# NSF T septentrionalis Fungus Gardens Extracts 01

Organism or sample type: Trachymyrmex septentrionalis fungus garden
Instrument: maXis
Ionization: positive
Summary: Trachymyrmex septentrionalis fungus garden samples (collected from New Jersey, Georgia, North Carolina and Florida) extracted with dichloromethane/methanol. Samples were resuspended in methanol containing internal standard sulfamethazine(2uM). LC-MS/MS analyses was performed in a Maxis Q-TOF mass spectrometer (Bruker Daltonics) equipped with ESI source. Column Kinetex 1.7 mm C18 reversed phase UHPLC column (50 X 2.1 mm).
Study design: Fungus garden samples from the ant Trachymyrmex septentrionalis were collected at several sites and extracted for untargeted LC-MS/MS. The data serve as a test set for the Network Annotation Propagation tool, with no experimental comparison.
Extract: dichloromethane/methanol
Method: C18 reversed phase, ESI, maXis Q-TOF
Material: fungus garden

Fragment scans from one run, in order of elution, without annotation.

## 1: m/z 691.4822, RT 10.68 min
<peaks>
273.251/2659
327.075/4685
424.138/2639
439.203/3606
453.228/7900
565.351/7266
575.504/6504
579.361/8066
689.522/2825
691.487/10000
</peaks>

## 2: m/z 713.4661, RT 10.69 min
<peaks>
249.121/640
319.264/662
349.259/651
565.349/628
573.494/2375
575.503/1354
653.549/645
692.485/834
693.500/742
713.467/10000
</peaks>

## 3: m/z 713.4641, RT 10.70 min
<peaks>
287.230/811
429.274/820
454.224/901
556.406/865
573.489/2225
574.500/1252
600.517/910
692.480/865
693.490/1549
713.471/10000
</peaks>

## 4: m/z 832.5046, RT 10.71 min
<peaks>
173.093/5769
236.033/10000
258.010/6926
306.170/5193
309.278/6667
530.289/5961
543.391/5322
552.261/5322
715.586/5322
830.692/8529
</peaks>

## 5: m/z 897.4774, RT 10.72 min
<peaks>
205.127/934
415.176/1179
563.226/10000
564.234/3726
565.233/1107
619.290/7412
620.294/2659
675.355/4355
676.357/2283
731.406/744
</peaks>

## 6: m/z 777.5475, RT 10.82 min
<peaks>
184.072/2156
265.069/1279
267.085/1774
268.091/793
285.097/1686
605.398/584
717.529/851
718.526/1135
775.534/4924
777.550/10000
</peaks>

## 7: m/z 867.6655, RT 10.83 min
<peaks>
272.169/699
316.154/1095
318.172/695
344.148/725
360.145/1154
362.161/10000
363.161/1925
380.169/5493
381.169/951
436.231/1827
</peaks>

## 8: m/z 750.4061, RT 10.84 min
<peaks>
565.344/354
691.483/835
709.381/10000
710.382/3999
711.378/4529
712.379/1208
713.396/309
</peaks>

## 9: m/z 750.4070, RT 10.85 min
<peaks>
408.309/477
691.486/728
709.380/10000
710.385/4900
711.380/5498
712.379/1356
</peaks>

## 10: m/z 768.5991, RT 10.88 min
<peaks>
184.071/1663
221.084/1714
267.087/3660
350.195/2842
368.205/1663
369.201/1886
424.267/4600
480.331/10000
481.333/2094
482.338/1680
</peaks>

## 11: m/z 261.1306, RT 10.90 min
<peaks>
181.076/911
184.095/427
201.108/911
201.163/1138
204.093/825
218.171/441
261.131/10000
</peaks>

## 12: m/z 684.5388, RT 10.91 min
<peaks>
193.046/790
195.063/768
221.045/1864
239.055/10000
240.056/1088
241.072/718
285.138/447
295.118/1173
296.121/425
313.129/801
</peaks>

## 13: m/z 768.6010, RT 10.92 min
<peaks>
276.126/3586
278.138/8779
279.139/2661
322.126/9424
350.194/3455
368.205/2463
391.278/3167
424.270/10000
442.277/3074
480.332/8804
</peaks>

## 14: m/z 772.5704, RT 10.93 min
<peaks>
207.131/575
335.220/992
350.196/738
391.282/4478
392.289/1288
424.266/1144
425.274/620
480.329/732
660.441/644
772.569/10000
</peaks>

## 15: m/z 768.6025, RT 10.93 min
<peaks>
238.073/1830
278.137/10000
294.130/2172
295.169/1725
304.116/3062
322.129/6729
350.202/1910
391.279/2380
424.271/2839
480.342/2578
</peaks>

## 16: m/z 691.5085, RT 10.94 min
<peaks>
465.244/298
467.259/238
577.372/1224
578.375/518
579.389/1331
580.390/566
689.495/5645
691.511/10000
</peaks>

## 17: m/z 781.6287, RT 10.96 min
<peaks>
184.074/7529
244.133/1619
246.150/4590
290.138/4148
291.139/2069
316.120/1782
318.133/1576
336.144/10000
337.145/1902
392.201/959
</peaks>

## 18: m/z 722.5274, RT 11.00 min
<peaks>
241.195/1093
327.074/1431
453.218/3967
579.357/10000
580.362/3445
583.469/1799
703.483/1769
705.503/8794
706.503/5542
707.510/3335
</peaks>

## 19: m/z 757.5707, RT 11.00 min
<peaks>
184.073/1859
431.248/200
515.378/267
533.303/118
645.449/638
646.447/350
647.459/135
755.510/157
755.710/126
757.570/10000
</peaks>

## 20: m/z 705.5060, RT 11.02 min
<peaks>
327.077/3894
453.219/7378
454.220/2749
565.348/1910
579.359/8403
580.360/3284
645.513/1655
691.488/3103
703.511/5269
705.513/10000
</peaks>

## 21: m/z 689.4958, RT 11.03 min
<peaks>
195.068/341
197.081/349
223.060/393
241.070/1188
465.247/483
577.371/2363
578.375/822
579.385/1034
580.387/367
689.498/10000
</peaks>

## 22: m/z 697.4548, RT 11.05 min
<peaks>
199.046/1534
206.173/1572
233.191/1337
271.108/1956
279.199/1918
325.200/2117
362.225/1732
575.504/1893
639.498/10000
640.499/3887
</peaks>

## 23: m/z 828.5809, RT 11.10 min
<peaks>
175.172/5791
311.090/4114
379.213/6221
410.149/6748
705.511/10000
706.513/4497
706.559/4114
707.521/5981
826.645/5117
826.812/4546
</peaks>

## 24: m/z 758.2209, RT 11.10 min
<peaks>
184.074/2273
239.095/2969
281.050/2947
299.061/10000
300.062/2385
341.018/2803
355.070/3462
359.028/6421
415.038/3345
429.089/2446
</peaks>

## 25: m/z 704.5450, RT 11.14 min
<peaks>
245.118/3235
286.145/9849
304.156/9463
322.165/10000
350.160/4119
434.294/7744
453.217/7314
462.285/6421
579.361/6113
704.543/6499
</peaks>

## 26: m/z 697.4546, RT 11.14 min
<peaks>
245.107/726
261.190/642
313.130/649
314.189/809
575.497/1654
597.482/837
639.488/10000
639.585/844
640.494/3132
641.502/1047
</peaks>

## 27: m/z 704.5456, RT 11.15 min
<peaks>
286.144/5693
304.152/5977
322.165/10000
350.163/5571
434.288/8750
435.296/2910
453.221/3586
462.284/5298
579.354/5757
704.540/4370
</peaks>

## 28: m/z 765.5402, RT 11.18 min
<peaks>
453.220/2014
579.359/5835
580.359/1251
703.520/957
705.502/10000
706.501/4905
707.507/1946
727.480/983
728.488/1288
765.536/2461
</peaks>

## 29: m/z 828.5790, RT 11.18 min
<peaks>
265.088/2524
325.309/2847
350.206/2203
415.220/2573
433.196/2153
554.285/2625
667.486/2178
705.505/10000
706.493/2252
825.963/2549
</peaks>

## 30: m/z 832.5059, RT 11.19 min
<peaks>
449.284/809
531.440/752
554.281/903
576.259/1418
705.503/1154
706.495/859
829.640/953
830.564/938
830.639/1404
832.503/10000
</peaks>
